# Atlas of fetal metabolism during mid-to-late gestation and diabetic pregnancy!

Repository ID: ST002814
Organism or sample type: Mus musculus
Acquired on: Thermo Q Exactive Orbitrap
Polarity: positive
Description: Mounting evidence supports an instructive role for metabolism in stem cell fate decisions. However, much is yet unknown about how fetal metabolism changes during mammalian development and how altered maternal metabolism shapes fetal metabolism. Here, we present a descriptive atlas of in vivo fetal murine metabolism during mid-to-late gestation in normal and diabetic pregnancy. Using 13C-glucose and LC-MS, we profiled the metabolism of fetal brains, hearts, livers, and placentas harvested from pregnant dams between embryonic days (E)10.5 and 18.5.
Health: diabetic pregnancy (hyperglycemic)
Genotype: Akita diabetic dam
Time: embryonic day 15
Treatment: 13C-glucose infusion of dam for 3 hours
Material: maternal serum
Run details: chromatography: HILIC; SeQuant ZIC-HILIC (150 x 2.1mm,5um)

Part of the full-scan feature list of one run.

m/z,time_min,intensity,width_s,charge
180.9033,11.76,1.1e4,39,-
380.8927,11.76,9.9e3,35,-
318.9373,11.76,8.9e3,25,-
402.8741,11.76,8.2e3,28,-
324.8976,11.76,6.8e3,25,-
184.9194,11.76,6.2e3,25,-
183.9740,11.76,5.7e3,32,-
346.9804,11.76,5.7e3,39,-
219.9824,11.76,5.7e3,39,-
280.9341,11.76,5.4e3,35,-
202.0679,11.76,5.3e3,39,-
250.9933,11.76,4.6e3,39,-
215.0758,11.76,4.6e3,28,-
404.8632,11.76,3.8e3,14,-
154.0494,11.81,1.4e4,21,-
487.2111,11.81,1.2e4,14,-
197.0163,11.81,1.1e4,46,-
244.9320,11.81,8.3e3,21,-
212.0324,11.81,7.8e3,39,-
302.9157,11.81,7.1e3,39,-
238.0913,11.81,7.1e3,18,-
246.9210,11.81,5.8e3,25,-
201.1227,11.81,5.1e3,42,-
144.1379,11.81,4.7e3,46,-
434.0368,11.81,4.3e3,14,-
325.1591,11.87,3.1e4,17,-
413.1173,11.87,9.9e3,18,-
216.1701,11.87,9.4e3,14,-
147.1584,11.93,2.2e5,24,-
84.0807,11.93,7.8e4,14,-
284.1957,11.93,7.5e4,24,1
289.0523,11.93,6.4e4,37,-
345.0473,11.93,3.0e4,37,-
74.0969,11.93,2.2e4,91,-
311.0340,11.93,2.0e4,14,-
428.2737,11.93,1.9e4,17,-
257.1519,11.99,2.1e5,24,1
167.0808,11.99,6.1e4,50,-
361.1201,11.99,5.9e4,30,1
260.1706,11.99,4.9e4,17,-
413.1626,11.99,3.6e4,30,-
402.1629,11.99,2.6e4,33,-
511.1520,11.99,1.7e4,23,-
147.1357,12.04,2.5e5,20,1
147.0620,12.04,1.8e5,13,-
246.1802,12.04,1.6e5,17,1
147.1276,12.04,1.3e5,20,-
267.0705,12.04,8.5e4,33,-
148.1341,12.04,4.8e4,23,-
435.1572,12.04,4.7e4,30,-
340.1885,12.04,4.6e4,26,-
204.1336,12.04,4.6e4,17,-
353.1545,12.04,2.5e4,13,-
335.1853,12.04,2.4e4,20,-
595.1251,12.04,2.3e4,23,-
583.2380,12.04,2.1e4,20,-
497.1490,12.04,1.8e4,16,-
383.1019,12.04,1.8e4,30,-
143.0811,12.04,1.6e4,276,-
340.0945,12.04,1.4e4,13,-
129.1019,12.10,3.7e5,20,1
337.1805,12.10,3.1e5,23,1
359.1625,12.10,1.3e5,30,1
148.1630,12.10,8.7e4,20,-
207.0499,12.10,7.7e4,30,-
475.1674,12.10,7.6e4,23,-
463.2800,12.10,5.9e4,20,-
413.1752,12.10,5.6e4,23,-
212.1760,12.10,5.0e4,46,-
112.0756,12.10,4.5e4,23,-
212.1035,12.10,3.3e4,69,-
207.0913,12.10,3.2e4,33,-
380.1805,12.10,3.1e4,23,-
397.1902,12.10,2.7e4,23,-
527.2491,12.10,2.7e4,26,-
101.1074,12.10,2.6e4,16,-
347.0727,12.10,2.6e4,33,-
213.0936,12.10,2.6e4,206,-
375.1364,12.10,2.5e4,23,-
331.1724,12.10,2.1e4,23,-
474.1706,12.10,2.0e4,20,-
452.3198,12.10,1.9e4,86,-
653.3481,12.10,1.7e4,16,-
85.0844,12.10,1.5e4,16,-
191.0760,12.15,4.5e5,37,1
185.0680,12.15,3.3e5,23,1
147.0628,12.15,2.5e5,20,-
147.1218,12.15,1.7e5,20,-
147.1009,12.15,1.5e5,30,-
609.3850,12.15,8.8e4,16,-
130.0697,12.15,8.0e4,16,-
130.1260,12.15,6.6e4,20,-
483.2857,12.15,6.2e4,16,-
631.3660,12.15,4.5e4,16,-
293.1615,12.15,4.1e4,16,-
131.0830,12.15,3.5e4,20,-
447.0318,12.15,3.3e4,33,-
169.0700,12.15,3.3e4,23,-
561.2563,12.15,3.0e4,16,-
293.2307,12.15,2.8e4,13,-
505.2673,12.15,2.7e4,23,-
555.1334,12.15,2.7e4,23,-
391.1834,12.15,2.7e4,20,-
415.2000,12.15,2.6e4,13,-
273.0672,12.15,2.4e4,30,-
493.1781,12.15,2.3e4,16,-
128.0703,12.15,2.2e4,73,-
195.0872,12.15,2.1e4,269,-
170.0910,12.15,2.1e4,20,-
431.0101,12.15,1.9e4,30,-
457.1390,12.15,1.8e4,26,-
174.1119,12.15,1.7e4,311,-
279.1003,12.15,1.7e4,73,-
139.1113,12.15,1.6e4,132,-
174.1232,12.21,1.1e5,20,-
147.1237,12.21,1.0e5,23,-
147.1405,12.21,3.9e4,23,-
317.2169,12.21,3.4e4,26,-
515.1594,12.21,3.1e4,20,-
501.1636,12.21,2.6e4,17,-
469.0134,12.21,2.4e4,37,-
985.6540,12.21,2.1e4,26,-
351.0441,12.21,1.9e4,33,-
173.1088,12.26,5.0e4,37,-
212.1269,12.26,3.9e4,63,-
215.0933,12.26,2.2e4,259,-
225.0894,12.26,1.5e4,30,-
369.0546,12.32,4.5e4,37,-
212.0143,12.32,3.4e4,26,-
231.0684,12.37,3.3e4,17,-
143.1063,12.37,1.7e4,259,-
311.0343,12.37,1.3e4,13,-
70.0647,12.43,2.9e4,13,-
175.1487,12.48,4.8e4,29,-
177.1115,12.48,1.6e4,246,-
212.0747,12.48,1.2e4,17,-
185.1166,12.48,9.6e3,235,-
343.2050,12.54,3.5e4,19,-
179.0631,12.54,3.2e4,318,-
365.1870,12.54,3.1e4,19,-
206.0661,12.54,1.9e4,384,-
141.1130,12.54,1.4e4,252,-
432.2361,12.54,1.3e4,189,-
280.1612,12.54,1.3e4,249,-
141.0906,12.54,1.2e4,256,-
392.2859,12.54,9.6e3,109,-
386.2051,12.59,4.0e5,19,1
175.1104,12.59,3.8e5,23,-
175.1261,12.59,3.4e5,26,-
158.0919,12.59,2.2e5,23,1
219.1080,12.59,1.8e5,23,1
175.1059,12.59,1.0e5,19,-
213.0740,12.59,9.2e4,23,-
295.0765,12.59,8.6e4,23,-
523.3402,12.59,8.6e4,16,-
70.0650,12.59,7.7e4,23,-
545.3220,12.59,6.8e4,13,-
130.0972,12.59,5.6e4,23,-
144.9817,12.59,3.9e4,286,-
253.0952,12.59,2.4e4,29,-
73.0633,12.59,2.2e4,19,-
389.1259,12.59,1.8e4,19,-
180.0737,12.59,1.8e4,16,-
375.0790,12.59,1.8e4,23,-
166.0858,12.59,1.5e4,130,-
118.0684,12.59,1.5e4,245,-
193.1329,12.59,1.1e4,208,-
114.0549,12.59,9.7e3,242,-
175.0945,12.65,3.9e5,16,1
371.2110,12.65,3.7e5,16,1
175.1121,12.65,2.8e5,23,-
219.0820,12.65,2.4e5,26,1
175.1081,12.65,1.4e5,19,-
393.1927,12.65,9.2e4,16,-
175.1501,12.65,8.6e4,16,-
178.1284,12.65,5.0e4,23,-
201.1151,12.65,4.9e4,23,-
235.0557,12.65,4.1e4,23,-
317.0585,12.65,3.8e4,26,-
179.0899,12.65,3.7e4,26,-
408.1869,12.65,2.8e4,19,-
235.0972,12.65,2.8e4,19,-
469.1885,12.65,2.6e4,13,-
475.0372,12.65,2.5e4,23,-
391.0510,12.65,2.2e4,19,-
368.1946,12.65,2.2e4,13,-
313.0741,12.65,2.1e4,16,-
157.1079,12.65,1.7e4,19,-
87.0787,12.65,1.6e4,19,-
150.1121,12.65,1.3e4,109,-
169.1331,12.65,1.3e4,245,-
160.1327,12.65,1.3e4,242,-
128.1068,12.65,1.3e4,120,-
212.1482,12.65,1.2e4,249,-
165.1132,12.65,1.0e4,43,-
212.1368,12.65,1.0e4,23,-
175.1819,12.70,2.8e5,13,1
175.1405,12.70,1.7e5,16,-
176.0954,12.70,2.9e4,29,-
180.1588,12.70,2.6e4,275,-
